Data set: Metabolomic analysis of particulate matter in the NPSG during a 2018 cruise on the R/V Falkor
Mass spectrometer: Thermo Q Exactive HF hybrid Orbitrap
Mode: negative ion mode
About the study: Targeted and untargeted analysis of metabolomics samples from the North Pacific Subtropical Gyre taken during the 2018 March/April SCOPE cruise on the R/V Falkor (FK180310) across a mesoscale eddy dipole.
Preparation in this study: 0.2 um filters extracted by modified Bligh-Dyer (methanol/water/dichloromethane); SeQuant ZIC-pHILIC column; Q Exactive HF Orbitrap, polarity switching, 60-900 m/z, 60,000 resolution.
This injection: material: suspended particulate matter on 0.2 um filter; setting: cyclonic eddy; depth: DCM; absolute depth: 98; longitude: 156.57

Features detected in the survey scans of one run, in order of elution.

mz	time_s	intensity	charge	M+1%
149.046	868	2.7e5	-	-
138.066	868	2.6e5	-	-
111.019	868	2.6e5	-	-
116.024	868	2.5e5	-	-
201.077	868	2.4e5	-	-
146.035	868	2.4e5	-	-
172.062	868	2.4e5	-	-
94.913	868	2.4e5	-	-
173.082	868	2.3e5	-	-
202.073	868	2.3e5	-	-
144.056	868	2.3e5	-	-
187.062	868	2.2e5	-	-
137.035	868	2.1e5	-	-
119.024	868	2.1e5	-	-
97.040	868	2.0e5	-	-
164.046	868	2.0e5	-	-
161.046	868	1.9e5	-	-
198.078	868	1.7e5	-	-
203.093	868	1.6e5	-	-
160.051	868	1.6e5	-	-
146.071	868	1.5e5	-	-
216.089	868	1.5e5	-	-
152.046	868	1.5e5	-	-
96.056	868	1.5e5	-	-
134.071	868	1.4e5	-	-
61.009	868	1.3e5	-	-
150.030	868	1.3e5	-	-
120.019	868	1.2e5	-	-
273.135	868	1.2e5	-	-
135.055	868	1.2e5	-	-
63.999	868	1.2e5	-	-
84.019	868	1.1e5	-	-
108.056	868	1.1e5	-	-
200.094	868	9.7e4	-	-
68.013	869	6.0e5	-	-
81.045	869	4.1e5	-	-
82.040	869	3.7e5	-	-
124.051	869	2.8e5	-	-
111.055	869	2.3e5	-	-
192.972	869	1.4e5	-	-
94.029	869	1.3e5	-	-
191.056	869	1.1e5	-	-
100.003	869	9.4e4	-	-
113.035	869	9.4e4	-	-
139.050	869	9.1e4	-	-
130.040	871	4.5e5	-	-
99.019	871	2.1e5	-	-
134.960	871	1.3e5	-	-
158.046	871	7.7e4	-	-
100.039	874	1.1e5	-	-
98.955	875	6.5e5	-	-
103.002	875	9.3e4	-	-
61.998	877	1.6e5	-	-
138.019	877	8.1e4	-	-
80.011	878	3.6e5	-	-
65.997	878	3.3e5	-	-
176.932	878	2.7e5	-	-
141.965	878	1.1e5	-	-
191.056	878	9.3e4	-	-
122.035	880	2.9e5	-	-
189.078	880	2.6e5	-	-
172.062	880	1.5e5	-	-
184.062	880	1.1e5	-	-
160.978	880	8.4e4	-	-
98.966	881	5.3e5	-	-
187.062	881	1.5e5	-	-
103.039	881	1.3e5	-	-
136.076	881	9.5e4	-	-
60.974	882	1.6e5	-	-
60.978	882	1.4e5	-	-
60.957	884	2.0e5	-	-
116.019	884	1.1e5	-	-
317.161	884	1.1e5	-	-
61.004	885	1.6e5	-	-
60.973	886	1.1e5	-	-
273.135	886	9.5e4	-	-
96.056	886	8.7e4	-	-
202.073	887	1.4e5	-	-
149.994	887	1.2e5	-	-
94.963	889	1.6e5	-	-
60.979	889	1.5e5	-	-
203.092	889	1.3e5	-	-
150.959	890	1.1e5	-	-
72.008	890	1.0e5	-	-
252.921	890	1.0e5	-	-
83.993	890	9.5e4	-	-
61.115	890	6.4e5	-	-
60.967	890	5.9e5	-	-
60.869	890	5.9e5	-	-
61.017	892	3.8e5	-	-
158.008	892	1.6e5	-	-
194.905	892	8.6e4	-	-
339.904	892	2.4e5	-	-
116.933	892	1.4e5	-	-
98.966	893	3.5e5	-	-
60.974	893	1.5e5	-	-
144.056	894	1.8e5	-	-
103.039	894	1.1e5	-	-
96.911	894	1.1e5	-	-
136.076	894	9.0e4	-	-
60.974	895	1.6e5	-	-
87.019	895	1.0e5	-	-
65.997	896	2.5e5	-	-
171.102	897	1.9e5	-	-
171.138	897	1.4e5	-	-
68.013	898	6.2e5	-	-
92.024	898	5.5e5	-	-
82.029	898	4.8e5	-	-
121.051	898	4.3e5	-	-
118.040	898	4.0e5	-	-
131.035	898	3.9e5	-	-
133.051	898	2.9e5	-	-
138.066	898	2.5e5	-	-
97.040	898	1.9e5	-	-
108.019	898	1.7e5	-	-
198.078	898	1.7e5	-	-
150.030	898	1.4e5	-	-
137.035	898	1.3e5	-	-
146.035	898	1.2e5	-	-
100.039	898	1.1e5	-	-
80.011	899	6.6e5	-	-
180.958	899	6.0e5	-	-
148.051	899	4.9e5	-	-
163.062	899	4.2e5	-	-
156.942	899	4.1e5	-	-
122.035	899	3.7e5	-	-
93.008	899	2.2e5	-	-
90.009	899	1.8e5	-	-
187.062	899	1.7e5	-	-
133.040	899	1.4e5	-	-
134.071	899	1.3e5	-	-
119.024	899	1.1e5	-	-
191.056	899	9.9e4	-	-
210.078	899	9.8e4	-	-
73.028	900	3.3e5	-	-
61.004	900	1.8e5	-	-
99.019	900	1.6e5	-	-
128.034	900	1.1e5	-	-
112.984	900	1.0e5	-	-
231.088	900	8.2e4	-	-
60.957	902	1.9e5	-	-
60.869	902	5.3e5	-	-
116.927	902	4.2e5	-	-
98.966	902	3.7e5	-	-
61.027	902	2.6e5	-	-
157.086	902	1.4e5	-	-
61.002	903	6.0e5	-	-
94.963	903	8.8e4	-	-
96.976	905	1.2e5	-	-
64.000	905	1.2e5	-	-
66.009	907	4.4e5	-	-
93.008	907	1.8e5	-	-
136.076	907	1.0e5	-	-
121.040	908	2.2e5	-	-
155.071	908	9.3e4	-	-
96.911	909	1.5e5	-	-
104.024	909	7.6e4	-	-
98.966	910	3.5e5	-	-
87.044	911	2.9e5	-	-
113.023	911	9.3e4	-	-
65.013	912	4.8e5	-	-
159.066	912	3.3e5	-	-
134.071	912	1.0e5	-	-
61.027	914	2.2e5	-	-
61.009	914	2.0e5	-	-
256.947	915	7.5e4	-	-
60.869	916	5.6e5	-	-
125.035	916	2.8e5	-	-
60.974	917	1.9e5	-	-
217.108	917	8.9e4	-	-
107.024	918	3.8e5	-	-
96.911	918	2.5e5	-	-
202.073	918	1.7e5	-	-
116.024	918	1.2e5	-	-
96.056	918	1.2e5	-	-
119.024	918	1.2e5	-	-
113.060	918	1.2e5	-	-
187.097	918	1.1e5	-	-
92.024	919	6.7e5	-	-
148.051	919	6.2e5	-	-
121.051	919	5.4e5	-	-
131.035	919	4.4e5	-	-
118.040	919	4.2e5	-	-
120.056	919	4.2e5	-	-
171.067	919	3.8e5	-	-
150.066	919	3.5e5	-	-
107.043	919	3.4e5	-	-
175.062	919	2.6e5	-	-
90.009	919	2.5e5	-	-
121.040	919	2.5e5	-	-
256.236	919	2.3e5	-	-
111.019	919	1.8e5	-	-
173.082	919	1.7e5	-	-
133.040	919	1.7e5	-	-
216.089	919	1.3e5	-	-
152.046	919	1.2e5	-	-
139.050	919	1.1e5	-	-
219.087	919	1.0e5	-	-
135.055	919	1.0e5	-	-
273.135	919	8.2e4	-	-
61.004	921	1.7e5	-	-
98.966	922	3.7e5	-	-
72.008	924	9.5e4	-	-
84.008	926	1.7e5	-	-
284.268	926	1.3e5	-	-
61.010	927	1.0e5	-	-
116.019	927	9.5e4	-	-
233.103	927	7.5e4	-	-
98.966	929	3.9e5	-	-
157.015	929	2.2e5	-	-
227.319	929	1.8e5	-	-
83.993	930	1.1e5	-	-
103.003	930	8.5e4	-	-
94.963	931	1.2e5	-	-
134.960	932	1.3e5	-	-
60.869	933	5.4e5	-	-
61.003	933	1.5e5	-	-
81.045	934	6.5e5	-	-
65.997	934	6.4e5	-	-
124.051	934	6.2e5	-	-
121.051	934	5.9e5	-	-
131.035	934	5.9e5	-	-
105.045	934	5.7e5	-	-
107.024	934	5.5e5	-	-
123.055	934	5.4e5	-	-
159.067	934	5.4e5	-	-
82.040	934	5.3e5	-	-
95.024	934	5.2e5	-	-
108.019	934	4.9e5	-	-
118.040	934	4.8e5	-	-
110.035	934	4.7e5	-	-
98.024	934	4.6e5	-	-
130.040	934	4.6e5	-	-
133.051	934	4.6e5	-	-
150.066	934	4.4e5	-	-
111.055	934	4.4e5	-	-
125.035	934	3.7e5	-	-
93.008	934	3.7e5	-	-
138.066	934	3.4e5	-	-
175.062	934	3.4e5	-	-
162.066	934	3.3e5	-	-
147.067	934	3.2e5	-	-
149.046	934	3.2e5	-	-
96.008	934	3.1e5	-	-
137.035	934	2.5e5	-	-
172.062	934	2.4e5	-	-
161.046	934	2.3e5	-	-
134.071	934	2.2e5	-	-
135.055	934	2.0e5	-	-
164.046	934	1.8e5	-	-
201.077	934	1.8e5	-	-
100.039	934	1.8e5	-	-
173.082	934	1.6e5	-	-
150.030	934	1.3e5	-	-
94.029	934	1.2e5	-	-
133.984	935	5.1e5	-	-
94.913	935	1.6e5	-	-
203.093	935	1.5e5	-	-
243.124	935	1.5e5	-	-
166.054	936	1.3e5	-	-
186.078	938	3.3e5	-	-
60.957	938	2.8e5	-	-
187.062	938	2.3e5	-	-
144.056	938	2.0e5	-	-
146.071	938	1.9e5	-	-
119.024	938	1.8e5	-	-
164.082	938	1.1e5	-	-
191.093	938	1.0e5	-	-
225.089	938	8.9e4	-	-
87.019	938	7.5e4	-	-
157.051	939	4.1e5	-	-
125.899	939	1.7e5	-	-
133.040	939	1.7e5	-	-
60.975	939	1.6e5	-	-
61.005	939	1.6e5	-	-
116.024	939	1.5e5	-	-
60.979	939	1.3e5	-	-
61.010	939	1.3e5	-	-
96.976	940	1.2e5	-	-
117.018	941	2.2e5	-	-
187.097	942	1.1e5	-	-
136.076	942	7.5e4	-	-
60.869	943	6.6e5	-	-
128.034	943	1.4e5	-	-
61.017	943	4.7e5	-	-
114.935	943	2.6e5	-	-
80.011	943	2.6e5	-	-
227.322	943	1.9e5	-	-
95.979	943	1.6e5	-	-
194.905	943	1.6e5	-	-
180.957	943	1.5e5	-	-
171.138	944	1.5e5	-	-
64.000	944	1.3e5	-	-
172.062	946	1.2e5	-	-
94.029	946	1.1e5	-	-
110.043	946	9.5e4	-	-
93.008	947	2.2e5	-	-
165.019	947	1.5e5	-	-
116.019	947	9.8e4	-	-
120.056	948	5.9e5	-	-
148.051	948	5.4e5	-	-
131.035	948	5.1e5	-	-
122.035	948	4.9e5	-	-
121.051	948	4.8e5	-	-
130.040	948	4.6e5	-	-
187.062	948	2.9e5	-	-
198.078	948	2.3e5	-	-
202.073	948	1.7e5	-	-
216.089	948	1.6e5	-	-
173.082	948	1.5e5	-	-
119.024	948	1.5e5	-	-
190.073	948	1.4e5	-	-
146.035	948	1.4e5	-	-
96.056	948	1.2e5	-	-
191.056	948	1.2e5	-	-
60.870	949	5.3e5	-	-
61.027	949	2.8e5	-	-
152.046	949	1.2e5	-	-
113.035	949	1.1e5	-	-
95.024	950	3.3e5	-	-
209.009	950	1.9e5	-	-
69.008	950	1.5e5	-	-
166.061	950	1.2e5	-	-
139.050	950	1.2e5	-	-
113.060	950	1.1e5	-	-
117.928	952	1.6e5	-	-
245.103	952	8.6e4	-	-
60.957	953	2.2e5	-	-
94.913	953	1.7e5	-	-
61.010	953	1.0e5	-	-
187.097	953	1.2e5	-	-
160.978	953	9.7e4	-	-
116.933	954	1.4e5	-	-
101.023	957	2.3e5	-	-
83.049	957	1.0e5	-	-
156.000	959	1.6e5	-	-
226.054	959	1.1e5	-	-
166.054	959	9.7e4	-	-
99.925	959	9.1e4	-	-
60.869	960	6.1e5	-	-
114.935	960	2.2e5	-	-
284.268	960	1.4e5	-	-
93.008	961	2.3e5	-	-
160.051	961	1.5e5	-	-
187.062	961	1.4e5	-	-
113.035	961	1.4e5	-	-
123.019	961	1.2e5	-	-
61.037	961	1.0e5	-	-
100.039	961	8.6e4	-	-
208.950	961	8.5e4	-	-
171.102	962	1.4e5	-	-
72.008	962	1.1e5	-	-
256.947	962	9.7e4	-	-
174.941	962	9.0e4	-	-
61.036	963	1.7e5	-	-
119.024	963	1.5e5	-	-
112.984	963	1.1e5	-	-
127.050	963	8.1e4	-	-
137.035	964	1.9e5	-	-
146.071	964	1.7e5	-	-
103.039	964	1.7e5	-	-
60.980	964	1.6e5	-	-
216.089	964	8.9e4	-	-
231.087	964	8.2e4	-	-
60.974	964	1.6e5	-	-
152.917	964	1.0e5	-	-
98.966	965	3.6e5	-	-
96.008	965	1.5e5	-	-
60.979	965	1.3e5	-	-
147.029	965	1.3e5	-	-
118.941	965	1.2e5	-	-
289.130	965	1.2e5	-	-
185.154	965	9.7e4	-	-
202.073	966	1.7e5	-	-
172.062	966	1.6e5	-	-
96.056	966	1.1e5	-	-
105.935	966	7.3e4	-	-
60.957	967	2.9e5	-	-
187.097	967	1.0e5	-	-
194.930	967	9.6e4	-	-
128.034	968	1.6e5	-	-
149.962	968	1.5e5	-	-
157.086	968	1.0e5	-	-
107.037	968	9.5e4	-	-
67.029	969	1.7e5	-	-
97.065	969	1.4e5	-	-
61.005	970	1.5e5	-	-
64.000	970	1.2e5	-	-
116.019	970	9.7e4	-	-
61.017	971	4.8e5	-	-
136.076	971	1.1e5	-	-
117.055	971	7.5e4	-	-
61.027	972	2.8e5	-	-
72.008	972	1.4e5	-	-
190.918	972	7.6e4	-	-
112.936	973	2.0e5	-	-
60.975	974	2.0e5	-	-
348.870	974	1.4e5	-	-
83.993	974	8.9e4	-	-
68.013	975	6.5e5	-	-
